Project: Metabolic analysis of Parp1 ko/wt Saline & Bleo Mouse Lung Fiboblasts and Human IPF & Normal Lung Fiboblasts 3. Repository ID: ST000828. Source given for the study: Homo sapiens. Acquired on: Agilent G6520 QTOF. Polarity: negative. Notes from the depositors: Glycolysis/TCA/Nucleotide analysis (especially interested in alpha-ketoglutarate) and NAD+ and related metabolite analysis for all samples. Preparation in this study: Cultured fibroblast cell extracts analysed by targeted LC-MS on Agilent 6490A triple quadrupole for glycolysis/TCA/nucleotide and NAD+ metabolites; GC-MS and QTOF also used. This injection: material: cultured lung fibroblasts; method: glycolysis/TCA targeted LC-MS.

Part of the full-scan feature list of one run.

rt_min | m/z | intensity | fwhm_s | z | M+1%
9.23 | 449.099 | 4.8e2 | 39 | - | -
9.24 | 209.068 | 6.9e2 | 55 | - | -
9.26 | 286.101 | 5.1e2 | 42 | - | -
9.26 | 137.889 | 5.1e2 | 12 | - | -
9.28 | 177.039 | 6.7e2 | 11 | - | -
9.28 | 265.147 | 5.2e2 | 27 | - | -
9.29 | 197.807 | 6.7e2 | 38 | - | -
9.31 | 909.053 | 4.9e2 | 44 | - | -
9.31 | 211.065 | 4.9e2 | 10 | - | -
9.33 | 709.938 | 6.1e2 | 47 | - | -
9.34 | 1034.993 | 7.0e2 | 66 | - | -
9.34 | 225.082 | 5.7e2 | 15 | - | -
9.36 | 269.242 | 5.6e2 | 10 | - | -
9.38 | 213.185 | 5.3e2 | 11 | - | -
9.39 | 152.936 | 5.1e2 | 10 | - | -
9.41 | 1176.233 | 1.1e3 | 8 | - | -
9.41 | 135.894 | 8.6e2 | 21 | - | -
9.41 | 796.022 | 8.1e2 | 9 | - | -
9.41 | 347.009 | 7.8e2 | 31 | - | -
9.41 | 357.931 | 7.7e2 | 28 | - | -
9.41 | 603.955 | 7.5e2 | 49 | - | -
9.41 | 999.009 | 6.8e2 | 14 | - | -
9.41 | 481.962 | 6.5e2 | 23 | - | -
9.41 | 968.993 | 5.8e2 | 11 | - | -
9.41 | 593.976 | 5.7e2 | 17 | - | -
9.41 | 380.996 | 4.9e2 | 18 | - | -
9.43 | 978.976 | 8.4e2 | 139 | - | -
9.43 | 129.093 | 7.7e2 | 12 | - | -
9.43 | 435.085 | 7.0e2 | 38 | - | -
9.43 | 329.093 | 6.7e2 | 49 | - | -
9.43 | 347.087 | 6.6e2 | 17 | - | -
9.43 | 757.978 | 5.6e2 | 29 | - | -
9.43 | 165.040 | 5.0e2 | 43 | - | -
9.46 | 130.088 | 5.5e2 | 29 | - | -
9.46 | 113.021 | 4.8e2 | 20 | - | -
9.48 | 276.051 | 7.9e2 | 21 | - | -
9.48 | 330.923 | 6.6e2 | 14 | - | -
9.48 | 116.926 | 6.5e2 | 19 | - | -
9.48 | 177.036 | 6.4e2 | 9 | - | -
9.49 | 262.061 | 9.3e2 | 13 | - | -
9.49 | 884.008 | 5.6e2 | 69 | - | -
9.53 | 276.047 | 8.2e2 | 6 | - | -
9.53 | 258.921 | 8.0e2 | 7 | - | -
9.53 | 271.085 | 6.7e2 | 20 | - | -
9.53 | 325.021 | 6.4e2 | 10 | - | -
9.53 | 249.978 | 5.4e2 | 8 | - | -
9.56 | 250.039 | 8.9e2 | 27 | - | -
9.56 | 347.091 | 7.7e2 | 7 | - | -
9.56 | 116.073 | 7.4e2 | 9 | - | -
9.59 | 435.080 | 7.2e2 | 31 | - | -
9.59 | 195.036 | 5.4e2 | 9 | - | -
9.61 | 281.250 | 1.0e3 | 36 | - | -
9.61 | 271.156 | 4.8e2 | 22 | - | -
9.63 | 195.031 | 8.4e2 | 28 | - | -
9.63 | 181.004 | 7.5e2 | 9 | - | -
9.63 | 417.072 | 6.3e2 | 12 | - | -
9.63 | 317.090 | 6.1e2 | 10 | - | -
9.63 | 293.178 | 4.9e2 | 7 | - | -
9.66 | 152.001 | 9.2e2 | 5 | - | -
9.66 | 999.014 | 5.7e2 | 28 | - | -
9.68 | 325.014 | 7.3e2 | 9 | - | -
9.68 | 218.004 | 5.6e2 | 21 | - | -
9.68 | 176.986 | 5.4e2 | 6 | - | -
9.69 | 284.270 | 9.9e2 | 6 | - | -
9.69 | 115.039 | 5.1e2 | 44 | - | -
9.73 | 311.167 | 8.6e2 | 43 | - | -
9.73 | 130.087 | 7.0e2 | 37 | - | -
9.73 | 187.094 | 5.5e2 | 17 | - | -
9.73 | 183.004 | 5.2e2 | 13 | - | -
9.73 | 989.009 | 4.8e2 | 8 | - | -
9.74 | 177.039 | 7.2e2 | 24 | - | -
9.76 | 194.905 | 1.1e3 | 58 | - | -
9.76 | 235.178 | 8.5e2 | 46 | - | -
9.76 | 92.927 | 5.7e2 | 35 | - | -
9.78 | 121.030 | 1.0e3 | 24 | - | -
9.78 | 195.809 | 6.8e2 | 18 | - | -
9.79 | 909.056 | 5.2e2 | 30 | - | -
9.79 | 347.090 | 5.1e2 | 11 | - | -
9.82 | 1008.004 | 8.9e2 | 29 | - | -
9.82 | 882.028 | 6.8e2 | 7 | - | -
9.82 | 277.046 | 5.5e2 | 17 | - | -
9.82 | 347.085 | 5.2e2 | 8 | - | -
9.84 | 271.086 | 7.6e2 | 11 | - | -
9.84 | 199.171 | 7.2e2 | 21 | - | -
9.84 | 142.020 | 6.7e2 | 9 | - | -
9.84 | 1080.008 | 5.9e2 | 58 | - | -
9.84 | 176.989 | 5.8e2 | 11 | - | -
9.84 | 187.098 | 5.2e2 | 6 | - | -
9.86 | 242.175 | 5.5e2 | 33 | - | -
9.89 | 388.131 | 1.1e3 | 19 | - | -
9.89 | 339.028 | 6.7e2 | 14 | - | -
9.91 | 265.146 | 5.5e2 | 9 | - | -
9.92 | 258.918 | 1.0e3 | 6 | - | -
9.92 | 223.021 | 9.7e2 | 49 | - | -
9.92 | 305.023 | 7.2e2 | 8 | - | -
9.94 | 994.026 | 7.0e2 | 23 | - | -
9.96 | 417.072 | 7.7e2 | 9 | - | -
9.96 | 329.096 | 6.0e2 | 11 | - | -
9.96 | 130.991 | 5.2e2 | 22 | - | -
9.97 | 195.813 | 6.9e2 | 16 | - | -
9.97 | 277.051 | 5.2e2 | 8 | - | -
9.99 | 113.021 | 6.0e2 | 34 | - | -
10.01 | 177.036 | 6.3e2 | 18 | - | -
10.01 | 339.033 | 5.2e2 | 7 | - | -
10.01 | 116.072 | 5.2e2 | 9 | - | -
10.02 | 249.974 | 6.0e2 | 15 | - | -
10.06 | 262.064 | 7.7e2 | 9 | - | -
10.06 | 176.991 | 5.9e2 | 7 | - | -
10.06 | 116.925 | 5.7e2 | 5 | - | -
10.07 | 258.920 | 9.3e2 | 17 | - | -
10.07 | 423.094 | 8.8e2 | 27 | - | -
10.07 | 693.975 | 5.3e2 | 10 | - | -
10.07 | 380.997 | 5.1e2 | 14 | - | -
10.09 | 171.101 | 9.5e2 | 98 | - | -
10.09 | 316.065 | 8.0e2 | 13 | - | -
10.09 | 181.003 | 5.9e2 | 9 | - | -
10.09 | 157.085 | 4.9e2 | 12 | - | -
10.11 | 305.019 | 1.1e3 | 44 | - | -
10.11 | 281.247 | 1.0e3 | 39 | - | -
10.11 | 197.806 | 8.1e2 | 44 | - | -
10.11 | 940.998 | 6.8e2 | 26 | - | -
10.11 | 1063.018 | 5.6e2 | 10 | - | -
10.11 | 305.246 | 4.8e2 | 14 | - | -
10.12 | 199.168 | 9.2e2 | 10 | - | -
10.12 | 388.133 | 7.4e2 | 12 | - | -
10.12 | 271.084 | 6.2e2 | 12 | - | -
10.14 | 269.249 | 5.9e2 | 16 | - | -
10.16 | 317.092 | 5.5e2 | 28 | - | -
10.16 | 265.145 | 5.2e2 | 9 | - | -
10.19 | 135.894 | 9.1e2 | 82 | - | -
10.19 | 1007.994 | 7.1e2 | 18 | - | -
10.19 | 176.987 | 5.8e2 | 23 | - | -
10.19 | 1034.989 | 5.6e2 | 66 | - | -
10.19 | 470.251 | 5.3e2 | 14 | - | -
10.21 | 271.089 | 6.3e2 | 12 | - | -
10.21 | 251.039 | 5.4e2 | 12 | - | -
10.21 | 130.084 | 5.0e2 | 7 | - | -
10.22 | 435.084 | 1.0e3 | 75 | - | -
10.22 | 417.071 | 7.7e2 | 48 | - | -
10.22 | 329.090 | 6.5e2 | 31 | - | -
10.22 | 978.975 | 6.2e2 | 79 | - | -
10.22 | 312.905 | 5.8e2 | 17 | - | -
10.22 | 262.061 | 5.5e2 | 17 | - | -
10.22 | 796.014 | 5.0e2 | 10 | - | -
10.24 | 257.922 | 5.4e2 | 10 | - | -
10.24 | 218.004 | 5.1e2 | 19 | - | -
10.26 | 271.154 | 5.3e2 | 8 | - | -
10.29 | 235.182 | 6.8e2 | 9 | - | -
10.29 | 277.047 | 6.7e2 | 17 | - | -
10.29 | 92.927 | 5.4e2 | 29 | - | -
10.31 | 271.084 | 5.8e2 | 13 | - | -
10.31 | 1008.003 | 5.4e2 | 11 | - | -
10.32 | 279.232 | 4.8e2 | 6 | - | -
10.34 | 316.064 | 9.6e2 | 30 | - | -
10.34 | 330.920 | 6.9e2 | 17 | - | -
10.34 | 177.039 | 6.8e2 | 31 | - | -
10.34 | 325.020 | 6.4e2 | 13 | - | -
10.34 | 262.058 | 5.7e2 | 11 | - | -
10.34 | 347.092 | 5.2e2 | 8 | - | -
10.36 | 422.110 | 5.6e2 | 5 | - | -
10.37 | 276.049 | 1.1e3 | 50 | - | -
10.37 | 994.024 | 5.0e2 | 16 | - | -
10.39 | 195.810 | 5.3e2 | 21 | - | -
10.40 | 417.076 | 6.2e2 | 10 | - | -
10.44 | 281.249 | 9.7e2 | 21 | - | -
10.45 | 250.039 | 1.1e3 | 46 | - | -
10.45 | 130.088 | 6.1e2 | 8 | - | -
10.50 | 130.086 | 7.6e2 | 29 | - | -
10.50 | 113.021 | 6.3e2 | 17 | - | -
10.50 | 187.094 | 5.0e2 | 8 | - | -
10.52 | 305.023 | 8.0e2 | 10 | - | -
10.52 | 199.168 | 6.9e2 | 16 | - | -
10.52 | 235.178 | 6.4e2 | 14 | - | -
10.54 | 195.811 | 6.5e2 | 6 | - | -
10.54 | 142.020 | 5.3e2 | 4 | - | -
10.57 | 693.969 | 6.6e2 | 39 | - | -
10.59 | 271.083 | 5.9e2 | 45 | - | -
10.59 | 330.921 | 5.3e2 | 7 | - | -
10.59 | 450.102 | 5.1e2 | 12 | - | -
10.59 | 115.039 | 4.8e2 | 31 | - | -
10.62 | 116.071 | 6.9e2 | 20 | - | -
10.62 | 425.088 | 5.0e2 | 11 | - | -
10.62 | 162.837 | 4.9e2 | 14 | - | -
10.64 | 325.019 | 8.3e2 | 7 | - | -
10.64 | 195.033 | 7.3e2 | 12 | - | -
10.64 | 311.171 | 5.9e2 | 11 | - | -
10.65 | 116.970 | 1.1e3 | 22 | - | -
10.65 | 121.034 | 9.3e2 | 13 | - | -
10.65 | 347.089 | 6.0e2 | 19 | - | -
10.65 | 994.032 | 5.5e2 | 26 | - | -
10.67 | 194.903 | 7.9e2 | 7 | - | -
10.67 | 192.957 | 7.1e2 | 56 | - | -
10.67 | 1010.024 | 4.9e2 | 39 | - | -
10.70 | 211.064 | 5.1e2 | 18 | - | -
10.72 | 856.972 | 6.1e2 | 7 | - | -
10.72 | 181.002 | 4.9e2 | 14 | - | -
10.74 | 195.028 | 7.0e2 | 11 | - | -
10.74 | 269.243 | 6.7e2 | 22 | - | -
10.74 | 142.022 | 5.4e2 | 5 | - | -
10.75 | 210.933 | 1.0e3 | 10 | - | -
10.75 | 232.924 | 6.0e2 | 65 | - | -
10.75 | 187.095 | 4.9e2 | 15 | - | -
10.79 | 281.251 | 6.8e2 | 12 | - | -
10.79 | 709.939 | 6.8e2 | 62 | - | -
10.79 | 235.180 | 6.7e2 | 28 | - | -
10.79 | 330.918 | 6.5e2 | 9 | - | -
10.80 | 728.995 | 6.3e2 | 73 | - | -
10.80 | 311.170 | 6.0e2 | 16 | - | -
10.82 | 271.154 | 5.1e2 | 16 | - | -
10.84 | 305.021 | 9.7e2 | 14 | - | -
10.84 | 329.093 | 6.3e2 | 36 | - | -
10.85 | 142.018 | 5.5e2 | 12 | - | -
10.85 | 796.020 | 4.9e2 | 13 | - | -
10.87 | 1007.992 | 6.4e2 | 22 | - | -
10.87 | 269.246 | 5.9e2 | 12 | - | -
10.87 | 199.170 | 5.2e2 | 18 | - | -
10.87 | 137.889 | 5.1e2 | 16 | - | -
10.89 | 299.003 | 9.9e2 | 17 | - | -
10.89 | 253.214 | 6.1e2 | 14 | - | -
10.89 | 136.930 | 5.8e2 | 15 | - | -
10.89 | 113.021 | 5.4e2 | 5 | - | -
10.90 | 1080.013 | 5.6e2 | 23 | - | -
10.92 | 380.998 | 5.9e2 | 31 | - | -
10.92 | 470.251 | 5.2e2 | 24 | - | -
10.94 | 982.406 | 6.0e2 | 14 | - | -
10.95 | 423.085 | 6.2e2 | 6 | - | -
10.95 | 331.092 | 5.0e2 | 17 | - | -
10.99 | 728.991 | 7.5e2 | 7 | - | -
10.99 | 183.005 | 5.1e2 | 14 | - | -
10.99 | 332.915 | 4.9e2 | 21 | - | -
11.00 | 258.921 | 9.7e2 | 15 | - | -
11.02 | 195.811 | 8.6e2 | 22 | - | -
11.02 | 132.898 | 5.4e2 | 21 | - | -
11.03 | 388.128 | 7.2e2 | 7 | - | -
11.03 | 882.021 | 5.5e2 | 78 | - | -
11.05 | 325.015 | 6.6e2 | 16 | - | -
11.07 | 208.070 | 9.7e2 | 70 | - | -
11.07 | 316.061 | 9.2e2 | 29 | - | -
11.07 | 235.179 | 7.2e2 | 17 | - | -
11.07 | 209.066 | 5.3e2 | 16 | - | -
11.08 | 423.092 | 7.4e2 | 55 | - | -
11.08 | 502.247 | 6.0e2 | 14 | - | -
11.10 | 194.909 | 9.3e2 | 7 | - | -
11.10 | 978.982 | 5.9e2 | 16 | - | -
11.12 | 330.915 | 6.4e2 | 23 | - | -
11.13 | 197.806 | 1.0e3 | 47 | - | -
11.13 | 856.982 | 8.3e2 | 47 | - | -
11.13 | 347.088 | 7.8e2 | 20 | - | -
11.13 | 330.919 | 6.1e2 | 18 | - | -
11.13 | 211.064 | 6.0e2 | 11 | - | -
11.13 | 249.974 | 5.5e2 | 26 | - | -
11.15 | 130.087 | 6.6e2 | 24 | - | -
11.17 | 299.001 | 1.1e3 | 10 | - | -
11.17 | 317.094 | 5.2e2 | 6 | - | -
11.17 | 1008.010 | 5.2e2 | 6 | - | -
11.20 | 437.105 | 5.3e2 | 51 | - | -
11.22 | 199.804 | 6.0e2 | 25 | - | -
11.22 | 269.245 | 5.8e2 | 14 | - | -
11.22 | 191.020 | 4.9e2 | 9 | - | -
11.23 | 195.032 | 9.2e2 | 41 | - | -
11.23 | 435.080 | 6.7e2 | 13 | - | -
11.23 | 417.073 | 6.0e2 | 14 | - | -
11.25 | 258.920 | 1.0e3 | 28 | - | -
11.25 | 1046.005 | 4.9e2 | 42 | - | -
11.27 | 325.023 | 7.6e2 | 8 | - | -
11.27 | 271.156 | 5.8e2 | 23 | - | -
11.28 | 192.959 | 5.6e2 | 10 | - | -
11.28 | 1005.013 | 5.0e2 | 14 | - | -
11.28 | 92.927 | 4.8e2 | 52 | - | -
11.30 | 129.093 | 5.5e2 | 5 | - | -
11.33 | 250.040 | 9.2e2 | 12 | - | -
11.33 | 347.085 | 6.5e2 | 10 | - | -
11.33 | 158.081 | 5.4e2 | 12 | - | -
11.33 | 390.125 | 5.1e2 | 6 | - | -
11.35 | 347.093 | 5.7e2 | 16 | - | -
11.37 | 194.906 | 1.0e3 | 16 | - | -
11.37 | 235.176 | 6.4e2 | 7 | - | -
11.37 | 487.291 | 5.5e2 | 15 | - | -
11.40 | 325.021 | 7.1e2 | 16 | - | -
11.42 | 316.065 | 7.5e2 | 17 | - | -
11.42 | 162.838 | 5.4e2 | 23 | - | -
11.43 | 129.089 | 8.5e2 | 21 | - | -
11.43 | 435.078 | 7.1e2 | 10 | - | -
11.43 | 132.898 | 7.1e2 | 36 | - | -
11.43 | 232.926 | 6.5e2 | 27 | - | -
11.43 | 909.050 | 6.1e2 | 8 | - | -
11.45 | 177.034 | 5.9e2 | 9 | - | -
11.47 | 388.130 | 7.2e2 | 34 | - | -
11.47 | 709.939 | 5.3e2 | 8 | - | -
11.48 | 208.069 | 8.8e2 | 37 | - | -
11.48 | 271.152 | 7.2e2 | 12 | - | -
11.48 | 262.060 | 6.2e2 | 32 | - | -
11.48 | 138.021 | 5.6e2 | 22 | - | -
11.48 | 270.941 | 4.8e2 | 17 | - | -
11.50 | 253.215 | 6.7e2 | 23 | - | -
11.50 | 199.172 | 5.8e2 | 8 | - | -
11.50 | 117.015 | 5.1e2 | 10 | - | -
11.53 | 135.893 | 1.1e3 | 42 | - | -
11.55 | 258.920 | 1.1e3 | 69 | - | -
11.57 | 142.020 | 6.0e2 | 16 | - | -
11.58 | 199.168 | 6.6e2 | 31 | - | -
11.58 | 332.912 | 4.8e2 | 9 | - | -
11.60 | 1008.002 | 5.6e2 | 16 | - | -
11.60 | 312.906 | 4.8e2 | 16 | - | -
11.61 | 984.010 | 1.0e3 | 23 | - | -
11.63 | 136.932 | 5.9e2 | 4 | - | -
11.63 | 435.083 | 5.6e2 | 21 | - | -
11.63 | 417.073 | 5.6e2 | 19 | - | -
11.65 | 192.957 | 5.9e2 | 42 | - | -
11.65 | 157.084 | 5.2e2 | 13 | - | -
11.66 | 470.253 | 6.1e2 | 53 | - | -
11.68 | 330.915 | 6.7e2 | 21 | - | -
11.68 | 1063.020 | 5.1e2 | 102 | - | -
11.70 | 856.978 | 9.2e2 | 85 | - | -
11.71 | 487.285 | 5.4e2 | 26 | - | -
11.71 | 176.986 | 5.0e2 | 9 | - | -
11.73 | 173.956 | 6.8e2 | 11 | - | -
11.73 | 209.933 | 5.3e2 | 55 | - | -
11.73 | 417.068 | 5.1e2 | 7 | - | -
11.73 | 1046.000 | 4.9e2 | 11 | - | -
11.75 | 177.037 | 5.5e2 | 8 | - | -
11.76 | 232.922 | 5.6e2 | 16 | - | -
11.78 | 187.097 | 5.5e2 | 13 | - | -
11.80 | 435.077 | 5.1e2 | 5 | - | -
11.81 | 162.838 | 6.5e2 | 27 | - | -
11.83 | 171.102 | 1.1e3 | 57 | - | -
11.83 | 316.061 | 8.2e2 | 45 | - | -
11.83 | 329.092 | 5.3e2 | 12 | - | -
11.85 | 269.242 | 5.9e2 | 6 | - | -
11.86 | 305.021 | 7.8e2 | 66 | - | -
11.86 | 208.072 | 7.6e2 | 20 | - | -
11.86 | 235.180 | 6.7e2 | 39 | - | -
11.86 | 693.970 | 6.5e2 | 55 | - | -
11.86 | 262.059 | 5.6e2 | 18 | - | -
11.88 | 978.979 | 6.5e2 | 14 | - | -
11.88 | 1080.008 | 6.0e2 | 78 | - | -
11.88 | 269.247 | 5.9e2 | 14 | - | -
11.88 | 709.937 | 5.4e2 | 20 | - | -
11.90 | 281.247 | 9.7e2 | 40 | - | -
11.90 | 253.217 | 6.3e2 | 6 | - | -
11.91 | 250.040 | 6.6e2 | 13 | - | -
11.91 | 271.087 | 5.2e2 | 18 | - | -
11.95 | 982.295 | 8.5e2 | 18 | - | -
11.95 | 209.070 | 5.7e2 | 21 | - | -
11.95 | 312.907 | 5.6e2 | 14 | - | -
11.96 | 129.091 | 8.0e2 | 56 | - | -
11.98 | 250.980 | 5.0e2 | 20 | - | -
11.98 | 417.073 | 4.9e2 | 9 | - | -
12.03 | 208.071 | 7.3e2 | 27 | - | -
12.06 | 271.156 | 5.2e2 | 6 | - | -
12.08 | 223.021 | 7.1e2 | 55 | - | -
12.08 | 271.085 | 5.7e2 | 11 | - | -
12.10 | 329.092 | 5.4e2 | 7 | - | -
12.11 | 909.056 | 4.9e2 | 26 | - | -
12.13 | 1176.223 | 6.9e2 | 13 | - | -
12.13 | 435.084 | 5.4e2 | 17 | - | -
12.16 | 423.088 | 5.1e2 | 36 | - | -
12.18 | 116.072 | 6.3e2 | 20 | - | -
12.19 | 253.220 | 6.7e2 | 4 | - | -
12.19 | 162.838 | 6.5e2 | 15 | - | -
12.19 | 235.178 | 5.7e2 | 22 | - | -
12.19 | 195.036 | 5.6e2 | 7 | - | -
12.19 | 174.953 | 4.9e2 | 8 | - | -
12.23 | 299.004 | 9.7e2 | 26 | - | -
12.23 | 1008.001 | 6.2e2 | 19 | - | -
12.23 | 388.818 | 4.9e2 | 11 | - | -
12.24 | 435.079 | 6.2e2 | 25 | - | -
12.24 | 187.097 | 6.1e2 | 11 | - | -
12.24 | 157.085 | 5.7e2 | 10 | - | -
12.26 | 136.930 | 6.0e2 | 20 | - | -
12.28 | 286.912 | 6.8e2 | 30 | - | -
12.28 | 173.956 | 5.1e2 | 8 | - | -
12.28 | 250.037 | 5.0e2 | 4 | - | -
12.29 | 253.215 | 5.9e2 | 19 | - | -
12.31 | 281.246 | 9.9e2 | 21 | - | -
12.31 | 92.927 | 7.3e2 | 66 | - | -
12.34 | 176.985 | 9.7e2 | 9 | - | -
12.34 | 129.093 | 6.0e2 | 9 | - | -
12.34 | 195.033 | 5.0e2 | 9 | - | -
12.36 | 728.997 | 5.0e2 | 24 | - | -
12.38 | 121.030 | 7.1e2 | 6 | - | -
12.38 | 269.243 | 5.0e2 | 23 | - | -
12.39 | 299.000 | 5.4e2 | 10 | - | -
12.41 | 152.938 | 6.7e2 | 25 | - | -
12.41 | 271.154 | 6.0e2 | 8 | - | -
12.41 | 347.087 | 5.6e2 | 14 | - | -
12.43 | 982.441 | 5.0e2 | 17 | - | -
12.44 | 581.955 | 8.7e2 | 35 | - | -
12.44 | 121.034 | 8.2e2 | 12 | - | -
12.44 | 882.029 | 6.0e2 | 14 | - | -
12.44 | 223.023 | 6.0e2 | 16 | - | -
12.46 | 250.039 | 7.0e2 | 13 | - | -
12.49 | 250.979 | 5.3e2 | 9 | - | -
12.51 | 728.992 | 6.5e2 | 10 | - | -
12.51 | 162.841 | 6.1e2 | 16 | - | -
12.51 | 897.020 | 5.7e2 | 10 | - | -
12.53 | 388.132 | 5.8e2 | 33 | - | -
12.54 | 270.939 | 5.6e2 | 10 | - | -
12.56 | 299.005 | 8.4e2 | 19 | - | -
12.56 | 423.091 | 5.0e2 | 13 | - | -
